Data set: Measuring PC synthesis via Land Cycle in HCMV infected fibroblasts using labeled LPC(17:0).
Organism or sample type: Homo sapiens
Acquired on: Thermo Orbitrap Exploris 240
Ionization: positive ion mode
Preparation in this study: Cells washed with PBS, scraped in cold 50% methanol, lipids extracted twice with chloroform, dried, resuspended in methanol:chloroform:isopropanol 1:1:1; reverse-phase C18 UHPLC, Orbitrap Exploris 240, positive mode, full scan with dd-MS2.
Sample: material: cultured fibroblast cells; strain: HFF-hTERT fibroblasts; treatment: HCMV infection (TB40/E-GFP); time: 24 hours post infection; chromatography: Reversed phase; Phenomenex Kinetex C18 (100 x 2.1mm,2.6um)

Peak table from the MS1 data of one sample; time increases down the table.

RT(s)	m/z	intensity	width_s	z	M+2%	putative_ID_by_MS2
472	554.5505	1.3e7	4	1	7
472	776.5614	4.4e6	6	1	-
472	576.5324	1.5e6	4	1	-
472	750.5411	1.5e6	7	1	-
474	746.6056	2.9e7	10	1	12
474	586.5040	2.6e7	4	1	9	C34H64O6 [M+NH4]+
474	812.6162	2.2e7	21	1	-	PC 38:3, C46H86NO8P [M+H]+
474	670.5979	1.7e7	4	1	11
474	785.6527	8.0e6	10	1	-	C45H90N2O6P+
474	425.3625	7.6e6	4	1	-	C26H49O4+
474	397.3313	7.2e6	4	1	4
474	591.4593	3.7e6	5	1	13
474	656.5824	3.2e6	4	1	15
474	774.5400	2.5e6	4	-	-
474	628.5509	2.0e6	4	1	19
475	762.6007	7.0e7	8	1	14
475	767.6320	5.8e7	8	1	13
475	800.6161	2.3e7	11	-	-	C45H87NO8P+
475	805.6475	1.2e7	10	1	11
475	752.5590	1.1e7	6	1	-
475	770.6053	3.7e6	13	1	-
475	369.2999	1.6e6	5	1	-
475	1339.8826	1.2e6	4	1	36
475	770.5692	1.5e7	5	1	-
475	792.5507	2.2e6	5	1	-
475	1361.8647	1.8e6	4	1	25
476	548.5399	5.0e6	4	1	9
476	566.5506	2.4e6	4	1	-	Cer 36:1;O2, C36H71NO3 [M+H]+
476	946.7188	1.1e6	4	1	-
476	1516.1265	1.0e6	4	1	-
476	746.5697	3.1e7	5	1	-
476	768.5516	5.3e6	6	1	-
476	1122.7877	1.1e6	4	1	-
476	605.5503	1.0e6	5	1	-
478	796.6209	5.1e6	14	-	-
478	972.7343	3.4e6	5	1	-	Hex2Cer 42:2;O2, C54H101NO13 [M+H]+
478	817.6476	3.4e6	15	1	-
478	740.5591	1.9e6	6	1	-	C42H79NO7P+
478	761.6521	1.4e6	7	-	-
478	558.5091	1.1e6	4	1	-
479	662.6081	1.2e6	4	1	-	C42H80NO4+
479	523.4720	1.0e6	5	1	-
479	994.7160	2.1e6	5	1	22
480	716.5589	4.6e6	5	1	-	C40H79NO7P+
480	778.5750	2.6e6	6	1	-
480	797.6245	2.5e6	13	-	-
480	738.5409	1.3e6	6	1	-	C40H78NNaO7P+
481	788.6162	2.6e8	8	1	14
481	793.6474	4.4e7	8	1	13
481	811.6685	2.0e7	7	1	14	SM 42:3;O2, C47H91N2O6P [M+H]+
481	810.5984	1.4e7	9	1	-	C44H86NNaO8P+
481	772.6213	7.8e6	9	1	-	C44H87NO7P+
481	838.6319	5.4e6	11	1	-
481	732.5902	2.8e6	10	-	-	C41H83NO7P+
481	833.6497	1.5e6	9	1	19	C47H91N2NaO6P+
483	734.6056	3.4e6	10	1	-	C41H84NO7P [M+H]+
483	878.5855	1.6e6	8	1	15
483	773.6536	1.6e6	7	1	-	C44H90N2O6P+
483	766.5755	1.4e6	6	-	-
483	784.5839	4.2e6	16	-	-
486	584.5247	1.5e6	7	1	-
486	568.5663	3.9e6	4	1	8	Cer 36:0;O2, C36H73NO3 [M+H]+
486	776.5583	1.1e6	10	1	-
487	754.5748	2.9e6	11	1	-	C43H81NO7P+
488	799.6685	6.9e6	9	1	-	C46H91N2O6P [M+H]+
488	668.6188	1.3e6	7	1	-
489	814.6318	2.2e7	11	1	15	C46H88NO8P [M+H]+
489	1158.7841	4.3e6	4	1	25
489	684.2030	3.0e6	5	1	42
489	826.6320	2.4e6	15	1	-	C47H89NO8P+
489	819.6632	2.2e6	14	-	-
489	831.6634	2.1e6	11	-	-
489	1136.8024	6.1e6	4	1	28
491	776.6163	7.2e6	10	1	-	PC 35:0, C43H86NO8P [M+H]+
491	781.6475	4.9e6	10	1	15
491	780.5902	1.2e6	8	1	-	C45H83NO7P+
491	562.5557	1.0e6	4	1	-	Cer 37:1;O2, C37H73NO3 [M+H-H2O]+
492	764.5743	2.5e7	4	1	14
492	750.5587	8.0e6	4	1	18
492	760.6210	2.4e6	11	1	13
492	736.5430	1.2e6	4	1	-
492	820.6664	1.2e6	13	1	-
492	707.4909	1.0e6	4	1	-
492	663.4536	4.2e7	4	1	11
492	680.4802	1.2e7	4	1	11
492	685.4355	3.3e6	4	1	9
492	722.5273	2.7e6	4	1	12
493	572.5248	2.5e6	4	1	-
493	656.6188	2.1e6	4	1	8
494	730.5745	3.7e6	6	1	-	C41H81NO7P+
494	565.5666	3.7e6	5	1	7
494	784.6661	3.2e6	4	1	16
494	806.6484	3.1e6	5	-	-
494	577.4802	2.4e6	4	1	10
494	537.4875	2.2e6	4	1	9
496	802.6322	1.2e7	9	1	16	PC 37:1, C45H88NO8P [M+H]+
496	807.6635	7.4e6	9	1	-
496	798.6006	2.9e6	6	1	-
496	610.5405	1.2e6	8	-	-
497	810.6819	5.5e6	5	1	17	HexCer 42:2;O2, C48H91NO8 [M+H]+
497	832.6639	5.3e6	5	1	15
497	911.8024	1.1e6	5	1	21
499	787.6687	1.2e7	8	1	14
499	840.6478	2.5e6	15	1	-
499	748.6215	2.5e6	12	1	13
499	801.6844	2.0e6	8	1	15
499	798.6368	1.5e6	14	1	-	PC O-38:3, C46H88NO7P [M+H]+
499	768.5903	1.2e6	5	1	-	C44H83NO7P+
500	813.6843	5.6e7	10	1	15	C47H93N2O6P [M+H]+
500	598.5406	3.0e6	8	1	10	DG 33:1, C36H68O5 [M+NH4]+
500	682.6345	2.4e6	7	1	13
500	582.5818	1.5e6	4	1	8
500	563.5032	1.3e6	7	1	-	C36H67O4+
500	829.6495	1.2e6	14	1	-
501	835.6661	7.0e6	8	1	14
501	603.4959	2.0e6	6	1	9
502	974.7500	2.3e6	4	1	22	Hex2Cer 42:1;O2, C54H103NO13 [M+H]+
502	996.7317	1.6e6	4	1	24
504	619.4907	3.7e6	4	1	10
504	425.3626	3.4e6	5	1	4	C26H49O4+
504	828.6476	1.7e6	12	-	-	C47H90NO8P [M+H]+
504	576.5714	1.1e6	4	1	11
505	614.5354	1.7e7	5	1	8
505	698.6294	1.5e7	5	1	11
505	684.6140	3.0e6	6	1	10
505	453.3938	2.6e6	6	1	5
505	656.5826	2.0e6	5	1	11
507	642.5664	7.0e6	5	1	7	C38H76NO6+
507	726.6608	5.6e6	4	1	12
507	798.6819	3.1e6	4	1	16
507	820.6638	2.4e6	4	1	-
507	774.6368	1.8e6	11	1	13	C44H88NO7P [M+H]+
507	812.6980	1.2e6	4	-	-
507	624.5562	1.2e6	7	1	8
507	712.6453	1.2e6	4	1	52
507	800.6166	1.1e6	7	-	-
507	866.6631	1.0e6	11	1	-
507	586.5405	7.1e6	4	1	9	DG 32:0, C35H68O5 [M+NH4]+
507	670.6345	5.6e6	4	1	11
507	551.5033	5.0e6	5	1	8	C35H67O4+
507	313.2737	1.9e6	4	1	-	C19H37O3+
508	591.4958	5.4e6	5	1	9
509	620.5978	1.3e6	7	1	10
510	602.5872	1.4e6	7	-	-
510	839.7007	1.0e6	9	-	-	SM 44:3;O2, C49H95N2O6P [M+H]+
512	816.6481	3.0e6	13	1	17
512	758.2220	2.6e6	4	1	60
512	662.6084	1.7e6	4	1	10	C42H80NO4+
512	801.6839	3.6e6	10	1	-
514	612.5562	8.7e6	5	1	9	DG 34:1, C37H70O5 [M+NH4]+
514	617.5116	5.3e6	6	1	9
514	696.6502	5.0e6	6	1	12
514	577.5190	3.2e6	6	1	8
514	617.5874	1.3e6	6	1	9
516	646.6134	4.0e6	4	1	11	C42H79NO3 [M+H]+
516	628.6026	3.7e6	4	1	12	C42H78NO2+
516	668.5958	1.6e6	4	1	-
516	747.7342	1.3e6	5	1	14
516	822.6803	1.2e6	5	1	-
516	828.7029	1.2e6	11	-	-
516	800.6977	1.0e6	4	-	-
518	827.6996	2.2e6	11	-	-
518	842.6633	1.9e6	11	1	-	PC 40:2, C48H92NO8P [M+H]+
520	834.6794	4.1e6	5	1	15
521	812.6975	5.3e6	4	1	10	HexCer 42:1;O2, C48H93NO8 [M+H]+
521	605.5872	3.0e6	4	1	9
521	638.5718	2.2e6	6	1	11	DG 36:2, C39H72O5 [M+NH4]+
521	722.6661	1.2e6	6	1	14
521	610.5428	1.1e6	5	1	-
522	600.5561	3.0e7	4	1	9	DG 33:0, C36H70O5 [M+NH4]+
522	684.6500	1.6e7	4	1	13
522	327.2894	5.3e6	4	1	2	C20H39O3+
522	313.2737	4.3e6	4	1	-
522	1188.0331	3.7e6	3	1	36
522	670.6344	2.6e6	4	1	12
522	689.6813	1.5e6	4	1	12
522	570.5501	1.5e6	4	1	10
522	583.5295	1.5e6	3	1	7
522	565.5189	1.6e7	4	1	9	C36H69O4+
522	605.5114	1.4e7	5	1	10
522	634.6132	1.7e6	4	1	12	Cer 41:2;O2, C41H79NO3 [M+H]+
522	642.6028	1.7e6	4	1	12
522	616.6024	1.7e6	4	1	8
522	728.6572	1.6e6	4	1	13
523	803.6999	1.1e6	9	-	-	C46H95N2O6P [M+H]+
523	593.5979	1.1e6	4	1	10
528	815.7000	1.3e7	10	1	14
528	837.6808	1.6e6	11	1	-
528	631.6029	1.5e6	4	1	10
529	626.5719	7.1e6	4	1	11	DG 35:1, C38H72O5 [M+NH4]+
529	710.6659	4.5e6	4	1	13
529	631.5272	4.4e6	5	1	9
529	591.5347	2.2e6	4	1	10	C38H71O4+
529	841.7159	1.5e6	11	1	-	C49H98N2O6P+
532	604.6028	4.2e6	4	1	9	C40H78NO2+
532	622.6134	3.8e6	4	1	10	Cer 40:1;O2, C40H79NO3 [M+H]+
532	644.5950	1.9e6	4	1	10
532	723.7339	1.4e6	4	1	12
534	647.5221	1.6e6	4	1	9
534	726.6607	7.0e6	5	1	12
534	453.3939	1.1e6	5	1	-	C28H53O4+
535	642.5666	1.1e7	5	1	9
535	832.2405	2.1e6	4	1	63
535	703.6971	1.6e6	4	1	13
535	712.6451	1.6e6	5	1	10
535	624.5586	1.2e6	5	1	-
535	537.5239	1.2e6	4	1	-
535	555.5347	1.1e6	4	1	8
536	648.6288	1.8e7	5	1	12	Cer 42:2;O2, C42H81NO3 [M+H]+
536	630.6181	1.6e7	5	1	11	C42H80NO2+
536	327.2894	9.3e6	5	1	3	C20H39O3+
536	749.7496	4.3e6	5	1	14
536	619.6029	3.0e6	4	1	11
536	1267.1490	2.2e6	4	1	36
536	584.5659	1.5e6	4	1	9
536	332.3207	1.1e6	4	1	-
536	614.5716	3.7e7	4	1	10
536	698.6656	1.7e7	6	1	13
536	670.6130	4.0e6	6	1	10
536	1216.0649	3.8e6	4	1	41
536	656.6186	1.6e6	6	1	12
536	597.5452	1.5e6	4	1	12
536	742.6728	1.3e6	6	1	18
537	579.5345	1.8e7	5	1	9	C37H71O4+
537	619.5270	1.4e7	6	1	10
537	684.6500	2.4e6	6	1	13
542	624.6290	2.6e6	4	1	10	Cer 40:0;O2, C40H81NO3 [M+H]+
542	664.5877	1.0e6	4	1	8
542	640.5876	2.8e6	5	1	11	DG 36:1, C39H74O5 [M+NH4]+
542	645.5429	1.9e6	5	1	6
542	724.6816	1.8e6	6	1	15
545	670.5977	3.0e6	6	1	11	C40H80NO6+
545	754.6923	2.0e6	6	1	-	C46H92NO6+
546	650.6447	3.5e6	4	1	11	C42H84NO3+
546	636.6290	2.5e6	4	1	12	Cer 41:1;O2, C41H81NO3 [M+H]+
546	618.6184	2.5e6	4	1	11	C41H80NO2+
546	658.6109	1.2e6	4	1	16
549	569.5504	3.2e6	4	1	8	C36H73O4+
549	670.6708	2.1e6	4	1	14
549	551.5397	3.4e6	4	1	7	C36H71O3+
549	591.5323	3.2e6	4	1	-
549	662.6447	1.3e6	4	1	11
551	628.5875	4.2e6	4	1	10	C38H78NO5+
551	633.5429	3.0e6	4	1	9
551	712.6815	2.7e6	4	1	14
551	593.5511	1.6e6	4	1	7
556	638.6447	3.0e6	4	1	11	C41H84NO3+
559	664.6604	1.1e6	4	1	11
560	650.6446	1.0e7	4	1	11	Cer 42:1;O2, C42H83NO3 [M+H]+
560	632.6339	8.7e6	4	1	11	C42H82NO2+
560	672.6265	4.9e6	4	1	12
560	751.7652	3.4e6	4	1	14
563	565.5552	1.8e6	4	1	9
563	605.5480	1.8e6	4	1	-
563	676.6606	1.1e6	4	1	13	Cer 44:2;O2, C44H85NO3 [M+H]+
564	670.5980	5.8e6	6	1	11
564	754.6920	3.8e6	5	1	13	C46H92NO6+
564	583.5661	1.9e6	4	1	9
564	675.5536	1.1e6	6	1	12
564	684.6865	1.0e6	4	1	14
565	341.3050	2.4e6	5	1	3	C21H41O3+
566	642.6030	9.2e6	6	1	10	C39H80NO5+
566	726.6970	8.7e6	5	1	13
566	607.5658	1.7e7	4	1	10
566	647.5584	1.0e7	5	1	10
566	712.6814	1.4e6	5	1	15
570	652.6603	3.5e6	4	1	12
578	698.6296	1.7e6	6	-	-
578	782.7236	1.1e6	5	1	14	C48H96NO6+
580	647.4590	1.6e6	5	1	11
593	698.6295	2.8e6	6	1	11
593	782.7235	1.9e6	5	1	15	C48H96NO6+
597	647.4588	4.2e6	4	1	11
621	726.6608	1.6e6	5	1	12	C44H88NO6+
621	810.7547	1.3e6	4	1	13
675	894.7545	1.3e6	6	1	21
677	964.8105	1.6e6	4	1	30
678	880.7177	2.6e6	5	1	20
691	820.7389	1.2e6	8	1	19	TG 48:2, C51H94O6 [M+NH4]+
692	896.7700	4.5e6	6	1	21	TG 54:6, C57H98O6 [M+NH4]+
692	980.8638	3.0e6	6	1	26
692	901.7253	1.2e6	6	1	26
699	892.8328	1.6e6	6	1	23
699	808.7389	1.4e6	7	1	-
699	846.7546	1.2e6	9	1	-	TG 50:3, C53H96O6 [M+NH4]+
699	930.8481	1.2e6	7	1	-
705	956.8638	3.1e6	6	1	26
705	880.8327	1.5e6	4	1	18
705	918.8482	1.5e6	7	1	25
705	872.7701	4.1e6	6	1	20
705	834.7545	2.1e6	8	1	18	TG 49:2, C52H96O6 [M+NH4]+
705	796.7389	1.8e6	4	1	17	TG 46:0, C49H94O6 [M+NH4]+
705	877.7255	1.0e6	7	1	22
707	714.6183	6.9e6	4	1	15
707	798.7123	5.1e6	4	1	19
707	719.5737	3.1e6	4	1	15
710	898.7855	5.7e6	8	1	20
710	982.8792	3.0e6	8	1	-
710	907.8516	1.8e6	6	-	-
710	903.7409	1.3e6	8	1	24
710	827.7099	1.1e6	6	1	17
711	822.7544	4.4e6	6	1	17	TG 48:1, C51H96O6 [M+NH4]+
712	369.3516	3.9e6	6	1	4
712	645.5580	3.0e6	4	1	11
712	906.8481	3.0e6	6	-	-
712	724.6966	2.4e6	4	1	13
712	640.6026	1.8e6	4	1	11
712	860.7700	1.3e6	10	1	-	TG 51:3, C54H98O6 [M+NH4]+
714	690.6184	1.9e6	5	1	-
715	774.7123	2.0e6	5	1	-
715	695.5736	1.2e6	5	1	-
719	848.7702	8.7e6	8	1	20	TG 50:2, C53H98O6 [M+NH4]+
719	932.8638	7.6e6	6	1	22
719	810.7545	4.1e6	4	1	17
719	894.8484	3.9e6	4	1	22
719	716.6341	3.0e6	4	1	14	CE 22:5, C49H78O2 [M+NH4]+
719	800.7280	2.4e6	4	1	16
719	918.8483	1.8e6	6	1	-
719	853.7256	1.7e6	8	1	19
719	721.5894	1.2e6	4	1	15
720	750.7123	3.2e6	5	1	18
721	666.6183	4.2e6	4	1	13
721	671.5739	2.7e6	5	1	12
723	874.7857	7.2e6	8	1	19
723	958.8793	4.4e6	8	1	24
724	836.7702	6.3e6	7	1	19	TG 49:1, C52H98O6 [M+NH4]+
724	920.8638	4.1e6	7	1	25
724	879.7411	1.6e6	8	1	23
724	841.7256	1.6e6	7	1	19
728	659.5737	1.4e6	5	1	11
728	900.8012	5.8e6	8	1	23
728	905.7565	1.3e6	8	1	23
729	863.7892	4.4e6	8	-	-
729	984.8948	3.3e6	7	1	26
729	867.7412	1.6e6	8	-	-
731	824.7701	8.3e6	5	1	17
731	862.7857	7.2e6	8	-	-
731	908.8638	5.9e6	5	1	25
731	829.7255	1.8e6	4	1	18
731	867.8174	1.5e6	8	1	16
731	864.7925	1.4e6	8	1	-
731	894.8483	1.1e6	5	1	20
732	946.8794	5.0e6	7	1	23
735	972.8948	1.3e6	8	1	27
735	692.6340	1.1e6	10	1	16
735	776.7280	1.1e6	9	1	21
736	934.8794	1.0e7	6	1	24
736	855.7412	3.3e6	6	1	18
736	888.8013	2.4e6	9	1	23	TG 53:3, C56H102O6 [M+NH4]+
736	855.8166	1.7e6	6	1	20
736	892.8326	1.1e6	6	-	-
736	893.8349	1.0e6	7	-	-
736	850.7858	1.8e7	6	1	20
736	920.8638	2.1e6	6	1	-
737	647.5736	3.2e6	4	1	12
738	726.7123	1.4e6	5	1	15
741	881.7566	2.8e6	8	1	20
741	876.8013	2.5e7	6	1	21	TG 52:2, C55H102O6 [M+NH4]+
741	960.8950	1.0e7	7	1	25
741	1325.1927	2.6e6	5	1	-
741	1321.2408	2.5e6	5	1	8
741	881.8329	2.2e6	8	1	22
741	918.8481	1.2e6	7	1	-
741	710.6809	1.2e6	6	-	-
743	369.3516	2.0e7	5	1	4
743	668.6339	1.7e7	5	1	12
743	752.7279	8.0e6	6	1	16
743	673.5892	7.4e6	6	1	13
743	738.7121	1.6e6	6	1	-
743	1319.2340	5.1e6	5	1	-	C90H160NO4+
743	1324.1898	2.5e6	5	-	-
743	843.8168	1.0e6	5	1	24
744	838.7857	1.6e7	4	1	19	TG 49:0, C52H100O6 [M+NH4]+
744	922.8793	8.4e6	4	1	23
744	908.8638	2.0e6	4	1	26
744	843.7412	1.9e6	5	1	17
748	902.8168	1.0e7	8	1	22	TG 54:3, C57H104O6 [M+NH4]+
748	986.9105	5.3e6	7	1	24
748	907.7720	2.1e6	6	1	20
748	953.9262	2.0e6	6	1	25
748	972.8949	1.2e6	8	1	-	C62H118NO6+
748	864.8014	1.9e7	6	1	20
748	948.8951	1.2e7	7	1	23
748	869.7568	3.9e6	6	1	21
748	869.8325	3.3e6	6	1	23
748	906.8487	1.3e6	7	-	-
750	934.8794	3.1e6	7	1	-
750	694.6497	2.2e6	6	1	13
750	778.7435	1.6e6	5	1	15
750	907.8511	1.1e6	7	-	-
750	699.6051	1.1e6	6	1	18
752	661.5894	1.1e6	5	1	14
753	974.9106	4.4e6	6	1	27
754	890.8170	6.7e6	7	1	22	TG 53:2, C56H104O6 [M+NH4]+
754	895.7725	1.4e6	6	1	31
756	852.8015	3.6e7	4	1	19
756	936.8950	2.0e7	4	1	25
756	857.7567	5.9e6	4	1	19
756	922.8794	4.4e6	4	1	25
756	894.8484	2.2e6	4	-	-
